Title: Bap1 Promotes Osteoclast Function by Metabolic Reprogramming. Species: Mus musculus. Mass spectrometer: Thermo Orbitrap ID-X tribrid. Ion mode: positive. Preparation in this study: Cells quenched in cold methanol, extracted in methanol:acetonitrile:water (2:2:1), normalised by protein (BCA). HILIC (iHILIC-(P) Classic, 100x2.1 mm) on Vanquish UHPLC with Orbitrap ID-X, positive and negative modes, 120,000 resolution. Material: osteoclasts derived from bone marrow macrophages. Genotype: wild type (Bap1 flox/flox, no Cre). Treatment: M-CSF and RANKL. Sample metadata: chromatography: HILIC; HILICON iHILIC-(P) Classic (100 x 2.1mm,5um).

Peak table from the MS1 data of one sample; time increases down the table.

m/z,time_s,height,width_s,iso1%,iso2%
202.925,704,1.7e4,22,-,-
516.846,704,8.3e3,15,-,-
186.944,704,4.4e3,13,-,-
98.071,706,2.0e5,29,-,-
242.917,706,1.4e5,26,-,-
208.938,706,8.7e4,6,-,-
186.912,706,5.4e3,15,-,-
264.899,708,1.2e5,20,-,-
286.881,708,7.8e4,20,-,-
128.950,708,7.7e4,9,-,-
128.958,708,6.8e4,12,-,-
168.944,708,6.7e4,13,-,-
326.873,708,4.3e4,18,-,-
128.959,708,3.3e4,14,-,-
422.885,708,2.4e4,12,-,-
370.863,708,2.1e4,18,-,-
234.077,708,1.2e4,26,-,-
432.864,708,9.4e3,18,-,-
274.936,708,7.4e3,9,-,-
578.847,708,5.4e3,13,-,-
99.067,708,5.1e3,60,-,-
486.865,710,2.0e5,11,7,-
570.847,710,1.6e5,11,9,-
184.920,710,1.4e5,7,-,-
508.847,710,1.3e5,11,-,-
592.829,710,9.9e4,11,-,-
654.829,710,9.9e4,11,8,-
530.829,710,9.8e4,9,-,-
632.848,710,9.6e4,11,-,-
464.883,710,7.8e4,11,-,-
676.811,710,7.6e4,9,-,-
548.865,710,7.5e4,11,-,-
486.839,710,7.4e4,9,-,-
526.883,710,7.1e4,11,-,-
716.830,710,6.5e4,11,-,-
614.811,710,5.5e4,11,-,-
552.811,710,4.7e4,9,-,-
316.921,710,4.6e4,9,-,-
173.478,710,4.1e4,23,-,-
698.793,710,3.7e4,9,-,-
250.949,710,3.5e4,11,-,-
800.812,710,3.3e4,11,-,-
738.811,710,3.2e4,9,-,-
884.794,710,3.0e4,7,-,-
694.848,710,2.8e4,11,-,-
356.913,710,2.6e4,9,-,-
84.911,710,2.6e4,12,-,-
610.866,710,2.5e4,9,-,-
822.794,710,2.2e4,9,-,-
778.830,710,1.9e4,7,-,-
760.794,710,1.4e4,7,-,-
906.775,710,1.4e4,7,-,-
538.828,710,1.4e4,17,-,-
454.846,710,1.4e4,18,-,-
314.903,710,1.3e4,9,-,-
302.905,710,1.2e4,7,-,-
212.936,710,9.6e3,11,-,-
348.881,710,9.5e3,18,-,-
400.903,710,9.4e3,9,-,-
68.728,710,7.0e3,7,-,-
146.926,711,1.2e5,5,-,-
128.956,711,1.1e5,12,-,-
128.951,711,1.1e5,11,-,-
252.928,711,5.1e4,12,-,-
296.918,711,4.0e4,11,-,-
358.893,711,3.9e4,11,-,-
104.992,711,2.5e4,12,-,-
274.901,711,2.5e4,12,-,-
714.767,711,2.5e4,7,-,-
234.925,711,2.1e4,14,-,-
636.793,711,1.9e4,9,-,-
392.845,711,1.5e4,17,-,-
86.909,711,1.4e4,11,-,-
136.076,711,1.2e4,18,-,-
158.173,711,1.1e4,24,-,-
462.820,713,1.3e5,7,-,-
440.838,713,1.2e5,9,-,-
502.839,713,8.4e4,9,-,-
524.820,713,7.6e4,9,-,-
586.821,713,7.1e4,7,-,-
564.839,713,5.8e4,9,-,-
648.821,713,5.4e4,9,-,-
670.803,713,5.3e4,7,-,-
608.803,713,4.9e4,7,-,-
480.857,713,4.6e4,9,-,-
692.785,713,4.2e4,7,-,-
546.802,713,4.2e4,7,-,-
732.804,713,3.6e4,7,-,-
502.813,713,3.5e4,7,-,-
173.480,713,2.7e4,11,-,-
568.785,713,2.3e4,7,-,-
630.785,713,2.2e4,7,-,-
710.821,713,1.7e4,5,-,-
816.785,713,1.7e4,7,-,-
720.777,713,7.2e3,13,-,-
418.856,715,1.3e5,9,-,-
334.874,715,1.3e5,11,-,-
176.875,715,1.2e5,5,-,-
94.930,715,1.1e5,7,-,-
478.794,715,7.8e4,9,-,-
224.912,715,7.0e4,12,-,-
542.857,715,4.9e4,9,-,-
602.795,715,4.1e4,9,-,-
540.794,715,4.0e4,11,-,-
144.931,715,3.2e4,12,-,-
624.777,715,3.2e4,9,-,-
686.777,715,3.0e4,9,-,-
302.855,715,2.9e4,14,-,-
708.759,715,2.8e4,7,-,-
332.895,715,2.5e4,12,-,-
748.777,715,2.4e4,9,-,-
518.787,715,2.0e4,7,-,-
646.759,715,1.9e4,7,-,-
398.847,715,1.8e4,7,-,-
770.760,715,1.6e4,7,-,-
730.741,715,9.9e3,7,-,-
336.872,715,9.7e3,11,-,-
84.081,715,7.8e3,41,-,-
386.837,715,6.0e3,11,-,-
318.879,715,5.4e3,7,-,-
412.822,717,1.3e5,11,-,-
434.830,717,7.7e4,11,-,-
456.812,717,7.7e4,11,-,-
518.813,717,5.1e4,11,-,-
580.813,717,4.7e4,11,-,-
280.873,717,4.6e4,18,-,-
558.831,717,3.4e4,12,-,-
496.831,717,3.3e4,9,-,-
268.902,717,3.2e4,12,-,-
664.795,717,3.2e4,11,-,-
618.769,717,2.9e4,11,-,-
640.751,717,2.3e4,9,-,-
702.751,717,2.2e4,9,-,-
396.875,717,2.0e4,11,-,-
414.821,717,1.8e4,11,-,-
578.750,717,1.4e4,9,-,-
724.733,717,1.4e4,9,-,-
266.923,717,1.4e4,9,-,-
496.766,717,1.2e4,7,-,-
342.848,717,1.1e4,12,-,-
534.761,717,1.0e4,9,-,-
726.795,717,1.0e4,9,-,-
480.792,717,9.1e3,7,-,-
350.848,718,1.2e5,11,-,-
428.796,718,9.5e4,11,-,-
450.804,718,7.2e4,11,-,-
472.786,718,6.2e4,9,-,-
494.768,718,4.8e4,11,-,-
534.787,718,4.3e4,11,-,-
596.787,718,4.2e4,11,-,-
258.891,718,4.2e4,22,-,-
512.805,718,3.6e4,11,-,-
144.931,718,3.6e4,18,-,-
574.805,718,3.4e4,11,-,-
510.742,718,3.1e4,11,-,-
160.906,718,3.0e4,11,-,-
160.897,718,2.9e4,12,-,-
556.769,718,2.8e4,11,-,-
680.769,718,2.8e4,11,-,-
696.743,718,2.3e4,9,-,-
572.742,718,2.1e4,11,-,-
144.932,718,2.1e4,9,-,-
368.820,718,2.0e4,11,-,-
348.869,718,1.9e4,11,-,-
594.724,718,1.8e4,9,-,-
352.846,718,1.7e4,11,-,-
412.848,718,1.7e4,11,-,-
430.794,718,1.6e4,9,-,-
328.866,718,1.5e4,9,-,-
764.751,718,1.5e4,9,-,-
452.802,718,1.5e4,9,-,-
284.876,718,1.5e4,11,-,-
240.886,718,1.4e4,9,-,-
734.699,718,1.2e4,11,-,-
474.784,718,1.2e4,7,-,-
512.740,718,1.2e4,5,-,-
250.051,718,1.0e4,28,-,-
620.767,718,1.0e4,7,-,-
576.803,718,9.9e3,9,-,-
678.707,718,7.1e3,7,-,-
742.770,718,6.6e3,11,-,-
536.785,718,6.4e3,9,-,-
270.862,718,5.8e3,7,-,-
404.778,720,8.6e4,11,-,-
366.822,720,8.5e4,11,-,-
382.796,720,6.6e4,11,-,-
340.804,720,4.9e4,11,-,-
488.760,720,4.6e4,9,-,-
466.778,720,4.5e4,12,-,-
444.770,720,4.1e4,9,-,-
612.761,720,3.7e4,9,-,-
80.954,720,3.2e4,16,-,-
160.905,720,3.0e4,14,-,-
406.776,720,3.0e4,9,-,-
590.779,720,2.9e4,11,-,-
528.779,720,2.8e4,9,-,-
550.760,720,2.6e4,11,-,-
482.752,720,2.4e4,11,-,-
634.743,720,2.2e4,11,-,-
384.794,720,2.1e4,11,-,-
